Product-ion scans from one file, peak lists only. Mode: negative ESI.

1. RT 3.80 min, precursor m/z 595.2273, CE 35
strong (>30%): 475.277
medium (5-30%): 476.280 559.345
weak (<5%): 549.202

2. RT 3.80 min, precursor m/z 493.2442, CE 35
strong (>30%): 457.267
medium (5-30%): 458.270
weak (<5%): 420.836

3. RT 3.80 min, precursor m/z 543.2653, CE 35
strong (>30%): 475.277 497.259
medium (5-30%): 476.280 498.262

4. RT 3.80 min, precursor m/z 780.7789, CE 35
strong (>30%): 740.754 749.759 762.767 763.263 763.761
medium (5-30%): 714.258 741.252 750.259 754.255 758.764

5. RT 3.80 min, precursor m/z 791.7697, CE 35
strong (>30%): 751.744 752.242 760.749 761.250 769.754 770.255 773.757 774.254 774.753 782.762

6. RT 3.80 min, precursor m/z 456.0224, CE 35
strong (>30%): 282.005
medium (5-30%): 173.009 235.999 283.008 388.002 412.005 430.956
weak (<5%): 187.007

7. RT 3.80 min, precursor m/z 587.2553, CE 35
strong (>30%): 475.277
medium (5-30%): 476.281 497.259
weak (<5%): 498.262 529.196 551.176

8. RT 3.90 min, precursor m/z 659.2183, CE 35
strong (>30%): 595.218
medium (5-30%): 551.228 568.195 596.221 644.192
weak (<5%): 531.220

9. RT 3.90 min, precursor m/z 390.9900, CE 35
strong (>30%): 284.999 303.009 328.989 346.999
medium (5-30%): 216.973 217.016 304.013 346.968 364.984 370.983

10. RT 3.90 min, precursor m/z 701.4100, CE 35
strong (>30%): 573.361 645.382 671.398 683.398
medium (5-30%): 304.188 396.215 414.225 555.352 591.372 684.401

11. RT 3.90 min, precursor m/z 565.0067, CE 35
strong (>30%): 390.989
medium (5-30%): 303.009 328.989 346.999 391.992 538.974
weak (<5%): 284.999 369.007

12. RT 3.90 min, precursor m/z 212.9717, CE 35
strong (>30%): 186.992 194.961 212.971
medium (5-30%): 142.051
weak (<5%): 87.008 125.873 167.952 169.012 187.996 195.964

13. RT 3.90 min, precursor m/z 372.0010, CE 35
strong (>30%): 282.005
medium (5-30%): 283.008 304.913 318.897
weak (<5%): 235.926 300.003

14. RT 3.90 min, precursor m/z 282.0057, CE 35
strong (>30%): 187.007
medium (5-30%): 112.002 134.061 151.026 188.010 202.048 218.043 236.000 236.984 263.995

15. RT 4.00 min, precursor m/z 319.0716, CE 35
strong (>30%): 219.019 291.076
medium (5-30%): 201.008 273.066 289.060 292.079 300.933
weak (<5%): 185.043 271.050

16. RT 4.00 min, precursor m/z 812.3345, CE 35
strong (>30%): 776.311 794.321
medium (5-30%): 777.313 795.324
weak (<5%): 759.284

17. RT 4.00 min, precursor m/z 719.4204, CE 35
strong (>30%): 414.224 591.372 701.408
medium (5-30%): 304.188 396.214 573.361 592.375 645.382 683.398 702.411

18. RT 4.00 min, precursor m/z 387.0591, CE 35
strong (>30%): 319.071
medium (5-30%): 247.014 319.002 320.074
weak (<5%): 315.981

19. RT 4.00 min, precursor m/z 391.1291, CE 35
strong (>30%): 291.076
medium (5-30%): 257.100 271.050 273.066 289.060 292.079 372.990
weak (<5%): 344.958

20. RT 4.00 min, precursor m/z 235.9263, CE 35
strong (>30%): 101.941 145.930

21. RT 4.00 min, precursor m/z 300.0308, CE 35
strong (>30%): 183.983 201.994
medium (5-30%): 202.994 256.040 256.921 282.020
weak (<5%): 184.982 188.002 252.970 256.016

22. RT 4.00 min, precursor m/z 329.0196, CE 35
strong (>30%): 285.029 311.008 329.019
medium (5-30%): 284.961 285.000 286.032 312.012
weak (<5%): 224.908 261.977 285.909

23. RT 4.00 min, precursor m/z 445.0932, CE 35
strong (>30%): 182.029 269.060
medium (5-30%): 270.064 319.072 329.001 358.060 371.047 376.971 377.029 398.953

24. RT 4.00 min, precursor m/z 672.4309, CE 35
strong (>30%): 297.146 501.341 611.377
medium (5-30%): 483.330 484.313 502.344 544.383 612.380 654.419 655.423

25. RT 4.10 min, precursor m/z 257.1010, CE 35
strong (>30%): 117.056
medium (5-30%): 116.929 213.994
weak (<5%): 118.059

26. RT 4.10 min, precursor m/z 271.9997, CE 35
strong (>30%): 155.952 173.962 183.983 201.994 228.009 253.989
medium (5-30%): 202.994
weak (<5%): 156.952 184.983 225.222

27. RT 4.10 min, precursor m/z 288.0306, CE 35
strong (>30%): 244.040
medium (5-30%): 245.043
weak (<5%): 215.038

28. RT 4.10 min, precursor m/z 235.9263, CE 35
strong (>30%): 101.941 145.931
medium (5-30%): 96.960 136.932 190.979 208.990

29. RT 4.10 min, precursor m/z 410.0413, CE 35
strong (>30%): 364.035
medium (5-30%): 365.038

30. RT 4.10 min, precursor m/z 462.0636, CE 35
strong (>30%): 416.057
medium (5-30%): 310.939 348.070 349.073 372.871 381.015 417.061
weak (<5%): 382.018 394.076 403.046

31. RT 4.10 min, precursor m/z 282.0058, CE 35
strong (>30%): 187.007
medium (5-30%): 72.010 112.002 162.948 202.048 208.989 218.044 236.983 237.865 263.995

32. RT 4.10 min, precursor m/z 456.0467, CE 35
strong (>30%): 410.040
medium (5-30%): 411.044 412.998
weak (<5%): 320.886 387.059 388.001

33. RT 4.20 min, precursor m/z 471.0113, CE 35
strong (>30%): 381.015 426.013
medium (5-30%): 171.946 245.947 382.018 426.044 427.019
weak (<5%): 304.999 380.006 398.017

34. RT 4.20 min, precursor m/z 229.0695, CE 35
strong (>30%): 117.056
medium (5-30%): 89.024 185.962
weak (<5%): 116.928 118.059 157.048

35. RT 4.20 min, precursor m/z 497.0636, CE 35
strong (>30%): 453.073
medium (5-30%): 454.075
weak (<5%): 380.008

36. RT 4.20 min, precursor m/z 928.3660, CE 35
strong (>30%): 666.284 684.295 910.353
medium (5-30%): 640.221 667.287 685.298 892.341 911.355
weak (<5%): 782.296 799.323

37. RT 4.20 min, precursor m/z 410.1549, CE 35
strong (>30%): 279.060 392.143
medium (5-30%): 261.049 263.101 280.063 393.147
weak (<5%): 217.059 281.112 348.153 374.133

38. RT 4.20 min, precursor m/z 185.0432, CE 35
strong (>30%): 117.056
weak (<5%): 118.059

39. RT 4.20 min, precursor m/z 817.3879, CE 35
strong (>30%): 719.419
medium (5-30%): 720.422

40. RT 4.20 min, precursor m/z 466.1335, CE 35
strong (>30%): 348.070
medium (5-30%): 349.073

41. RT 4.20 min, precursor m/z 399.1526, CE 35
strong (>30%): 117.055
medium (5-30%): 173.104 257.100 258.986 259.999 288.030 330.996 331.091 353.073 356.202

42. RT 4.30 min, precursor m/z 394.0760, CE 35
strong (>30%): 348.070
medium (5-30%): 349.073

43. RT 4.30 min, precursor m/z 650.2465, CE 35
strong (>30%): 552.278
medium (5-30%): 553.281 605.189
weak (<5%): 632.150

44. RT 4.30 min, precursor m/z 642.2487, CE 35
strong (>30%): 596.242
medium (5-30%): 597.245 605.190 606.196
weak (<5%): 607.200

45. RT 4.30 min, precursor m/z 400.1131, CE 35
strong (>30%): 354.107
medium (5-30%): 332.125 355.110
weak (<5%): 209.056 316.947 333.017 353.073 364.036

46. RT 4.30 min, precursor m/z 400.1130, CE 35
strong (>30%): 354.107
medium (5-30%): 332.124 355.111 364.035
weak (<5%): 383.110

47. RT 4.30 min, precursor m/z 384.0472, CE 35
strong (>30%): 348.070
medium (5-30%): 349.073

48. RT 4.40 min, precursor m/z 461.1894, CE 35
strong (>30%): 443.178
medium (5-30%): 416.057 425.167 444.181
weak (<5%): 241.119

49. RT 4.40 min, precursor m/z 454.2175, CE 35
strong (>30%): 280.128 436.206
medium (5-30%): 252.133 308.159 309.143 326.169 352.149 364.035 408.025 437.210

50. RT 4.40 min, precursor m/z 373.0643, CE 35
strong (>30%): 226.047 286.068 304.914 329.074 330.057
medium (5-30%): 126.031 255.074 304.972 318.897 355.162

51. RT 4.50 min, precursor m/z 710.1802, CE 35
strong (>30%): 664.173
medium (5-30%): 462.099 620.183 665.175
weak (<5%): 505.074

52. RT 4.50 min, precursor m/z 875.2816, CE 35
strong (>30%): 671.190
medium (5-30%): 445.119 467.101 649.209 650.212 672.193

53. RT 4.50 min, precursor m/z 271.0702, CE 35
strong (>30%): 203.082 225.064
medium (5-30%): 204.086 226.068

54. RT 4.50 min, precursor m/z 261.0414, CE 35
strong (>30%): 203.083 225.064
medium (5-30%): 199.007 204.086
weak (<5%): 226.068

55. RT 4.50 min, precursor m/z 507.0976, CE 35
strong (>30%): 461.091
medium (5-30%): 304.015 462.094

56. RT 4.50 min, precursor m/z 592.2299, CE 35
strong (>30%): 275.070 386.102 404.113 528.230 574.218
medium (5-30%): 239.067 298.141 484.240 529.233 556.207

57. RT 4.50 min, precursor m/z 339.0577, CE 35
strong (>30%): 271.070 293.052
medium (5-30%): 207.923 225.064 243.093 244.100 245.108 272.073 292.978 294.055

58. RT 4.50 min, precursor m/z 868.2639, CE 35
strong (>30%): 462.100 664.173
medium (5-30%): 461.092 463.102 620.184 665.176

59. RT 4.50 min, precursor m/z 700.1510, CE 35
strong (>30%): 293.986 496.060
medium (5-30%): 294.990 452.071 497.059
weak (<5%): 232.970

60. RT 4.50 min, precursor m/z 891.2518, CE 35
strong (>30%): 687.161 688.165
medium (5-30%): 686.156
weak (<5%): 484.081

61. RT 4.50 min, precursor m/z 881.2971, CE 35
strong (>30%): 677.207
medium (5-30%): 429.154 451.136 473.118 474.121 677.148 678.210
weak (<5%): 655.223

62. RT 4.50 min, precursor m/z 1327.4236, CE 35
strong (>30%): 919.243 1123.334 1124.338
medium (5-30%): 693.174 875.278 897.261 898.267 920.247
weak (<5%): 467.102 671.192

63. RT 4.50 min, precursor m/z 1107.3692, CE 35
strong (>30%): 699.189 903.280
medium (5-30%): 451.137 473.118 677.207 700.194 904.286
weak (<5%): 655.226 881.293

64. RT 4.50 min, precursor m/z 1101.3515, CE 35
strong (>30%): 897.261
medium (5-30%): 671.190 693.172 694.175 875.279 898.265
weak (<5%): 649.209

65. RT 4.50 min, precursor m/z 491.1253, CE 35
strong (>30%): 445.119
medium (5-30%): 287.035 446.122

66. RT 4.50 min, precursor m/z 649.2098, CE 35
strong (>30%): 445.119
medium (5-30%): 446.122

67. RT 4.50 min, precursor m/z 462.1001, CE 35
strong (>30%): 330.019 375.068
medium (5-30%): 258.010 259.002 276.020 284.013 287.036 331.024 345.042 376.070

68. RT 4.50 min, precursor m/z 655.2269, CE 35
strong (>30%): 451.136
medium (5-30%): 429.154 452.139

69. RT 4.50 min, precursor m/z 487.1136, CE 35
strong (>30%): 261.041 283.023
medium (5-30%): 262.045 451.136
weak (<5%): 203.083 225.065 429.154 444.184

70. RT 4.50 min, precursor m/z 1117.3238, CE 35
strong (>30%): 709.144 913.231 914.235
medium (5-30%): 710.147 782.161 783.164 912.224
weak (<5%): 579.078 784.168

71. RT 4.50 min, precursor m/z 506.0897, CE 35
strong (>30%): 304.015 461.091
medium (5-30%): 258.009 305.018 460.096
weak (<5%): 459.098

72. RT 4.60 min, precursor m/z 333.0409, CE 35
strong (>30%): 287.035
medium (5-30%): 288.039

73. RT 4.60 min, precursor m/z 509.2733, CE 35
strong (>30%): 241.119
medium (5-30%): 197.129 203.093 242.123 247.083 378.178 463.092 464.094 491.262
weak (<5%): 232.109

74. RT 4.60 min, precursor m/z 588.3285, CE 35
strong (>30%): 552.351
medium (5-30%): 553.354
weak (<5%): 260.874

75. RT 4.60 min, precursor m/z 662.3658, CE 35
strong (>30%): 626.387
medium (5-30%): 627.391

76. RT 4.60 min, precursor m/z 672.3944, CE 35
strong (>30%): 626.387
medium (5-30%): 552.278 627.391
weak (<5%): 655.245

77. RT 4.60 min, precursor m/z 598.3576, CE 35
strong (>30%): 552.351
medium (5-30%): 270.829 553.354
weak (<5%): 551.970

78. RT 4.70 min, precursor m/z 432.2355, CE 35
strong (>30%): 304.188 414.224
medium (5-30%): 268.167 286.177 305.191 358.198 384.214 396.214 415.228
weak (<5%): 330.167

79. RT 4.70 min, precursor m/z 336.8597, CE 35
strong (>30%): 216.909
medium (5-30%): 246.884

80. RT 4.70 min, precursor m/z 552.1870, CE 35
strong (>30%): 432.235 454.217 465.156 508.199
medium (5-30%): 433.238 477.157 490.188 506.089 509.202 534.178

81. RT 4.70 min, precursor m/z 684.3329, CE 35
strong (>30%): 569.304
medium (5-30%): 454.242 472.251 551.294 570.307 666.322 667.304
weak (<5%): 642.311

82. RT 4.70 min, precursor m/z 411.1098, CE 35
strong (>30%): 128.035 134.047
medium (5-30%): 231.967 282.066 342.824 350.996 351.947 352.897 366.031 367.822

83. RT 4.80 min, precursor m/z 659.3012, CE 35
strong (>30%): 597.263 615.273 641.289
medium (5-30%): 426.199 598.250 616.276 642.274
weak (<5%): 545.257 625.247 643.276

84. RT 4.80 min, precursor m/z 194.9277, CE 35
strong (>30%): 96.960

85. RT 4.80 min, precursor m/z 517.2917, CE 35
strong (>30%): 481.314
medium (5-30%): 482.317

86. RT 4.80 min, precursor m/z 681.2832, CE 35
strong (>30%): 448.181 619.245 637.255
medium (5-30%): 449.184 505.202 567.238 620.230 638.258 663.271 664.255

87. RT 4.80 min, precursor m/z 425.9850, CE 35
strong (>30%): 275.928
medium (5-30%): 276.931

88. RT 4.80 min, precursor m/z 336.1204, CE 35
strong (>30%): 318.109
medium (5-30%): 319.112
weak (<5%): 201.038

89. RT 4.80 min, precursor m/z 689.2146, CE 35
strong (>30%): 468.123
medium (5-30%): 310.101 469.126

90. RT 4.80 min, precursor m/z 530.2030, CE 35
strong (>30%): 432.235
medium (5-30%): 325.008 326.009 343.019 344.022 433.239 513.042
weak (<5%): 345.015 457.097 476.134

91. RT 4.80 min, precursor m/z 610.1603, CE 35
strong (>30%): 512.191
medium (5-30%): 512.727 513.194
weak (<5%): 406.743

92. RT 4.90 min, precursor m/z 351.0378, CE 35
strong (>30%): 323.042 325.058
medium (5-30%): 201.008 283.050 297.026 324.045 333.026 351.037
weak (<5%): 283.012 307.047

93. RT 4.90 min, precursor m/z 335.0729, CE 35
strong (>30%): 145.050 167.032
medium (5-30%): 187.087 315.066
weak (<5%): 146.054 254.983 273.072 317.065 318.109

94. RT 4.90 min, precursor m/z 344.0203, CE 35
strong (>30%): 199.977 216.980 270.991
medium (5-30%): 197.962 271.995 277.144 300.030 301.038 326.008 327.017

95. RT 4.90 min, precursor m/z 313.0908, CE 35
strong (>30%): 167.032
medium (5-30%): 244.975
weak (<5%): 168.036

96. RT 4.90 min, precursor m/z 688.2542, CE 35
strong (>30%): 263.101 391.159 670.242
medium (5-30%): 256.094 278.076 392.163 429.100 668.247 671.244
weak (<5%): 652.231

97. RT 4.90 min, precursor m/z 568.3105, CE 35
strong (>30%): 524.283
medium (5-30%): 494.272 508.340 525.286 538.298 550.299
weak (<5%): 506.272

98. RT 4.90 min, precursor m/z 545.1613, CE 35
strong (>30%): 477.172 499.154
medium (5-30%): 476.860 478.176 500.158

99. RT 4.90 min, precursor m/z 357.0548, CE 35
strong (>30%): 167.032
medium (5-30%): 289.973 329.059
weak (<5%): 168.036 225.088 339.044

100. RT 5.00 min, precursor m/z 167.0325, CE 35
strong (>30%): 101.061 141.053
weak (<5%): 138.929 139.037

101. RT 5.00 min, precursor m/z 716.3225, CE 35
strong (>30%): 654.284 672.295 698.310
medium (5-30%): 426.199 545.256 655.272 673.297 699.300
weak (<5%): 483.220 527.246

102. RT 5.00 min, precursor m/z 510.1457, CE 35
strong (>30%): 398.168 420.150
medium (5-30%): 399.171 421.153 442.132 474.068

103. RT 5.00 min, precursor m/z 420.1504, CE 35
strong (>30%): 402.139
medium (5-30%): 283.141 305.123 403.142

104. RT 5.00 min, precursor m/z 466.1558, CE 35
strong (>30%): 420.150
medium (5-30%): 421.153

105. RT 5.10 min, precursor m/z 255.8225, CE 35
strong (>30%): 219.845
medium (5-30%): 220.845

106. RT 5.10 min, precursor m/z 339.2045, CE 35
strong (>30%): 169.098 255.146 321.193
medium (5-30%): 151.088 218.867 235.145 248.847 256.150 294.827
weak (<5%): 212.104

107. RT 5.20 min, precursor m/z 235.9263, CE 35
strong (>30%): 101.941 145.931

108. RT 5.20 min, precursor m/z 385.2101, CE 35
strong (>30%): 339.204
medium (5-30%): 340.207

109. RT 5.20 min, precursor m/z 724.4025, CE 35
strong (>30%): 688.424
medium (5-30%): 689.427

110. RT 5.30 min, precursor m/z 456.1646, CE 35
strong (>30%): 277.083
medium (5-30%): 278.086

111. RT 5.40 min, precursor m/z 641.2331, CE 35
strong (>30%): 494.179 512.189 606.194 623.221
medium (5-30%): 476.168 477.152 513.192 526.205 607.197 624.219

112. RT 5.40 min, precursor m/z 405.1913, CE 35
strong (>30%): 369.214
medium (5-30%): 370.217

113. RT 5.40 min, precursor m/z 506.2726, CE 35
strong (>30%): 414.224 432.235
medium (5-30%): 396.214 415.228 433.238
weak (<5%): 304.188

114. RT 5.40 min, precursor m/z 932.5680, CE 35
strong (>30%): 414.225 474.294 584.330 761.477 871.513 914.556
medium (5-30%): 627.372 762.481 804.519 915.558

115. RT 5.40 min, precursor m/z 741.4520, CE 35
strong (>30%): 613.404 723.440
medium (5-30%): 400.257 443.299 510.293 553.335 614.407 724.443
weak (<5%): 340.188 554.337

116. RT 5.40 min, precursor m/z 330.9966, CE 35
strong (>30%): 263.008
medium (5-30%): 218.982 286.915 302.844
weak (<5%): 264.011

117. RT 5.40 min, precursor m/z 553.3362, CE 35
strong (>30%): 322.177 382.246 492.282
medium (5-30%): 194.130 212.141 340.188 383.249 462.867 493.284 535.325

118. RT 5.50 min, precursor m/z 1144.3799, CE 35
strong (>30%): 1040.839 1041.340 1121.374 1121.875
medium (5-30%): 939.300 939.801 969.308 1041.841 1061.845 1062.346
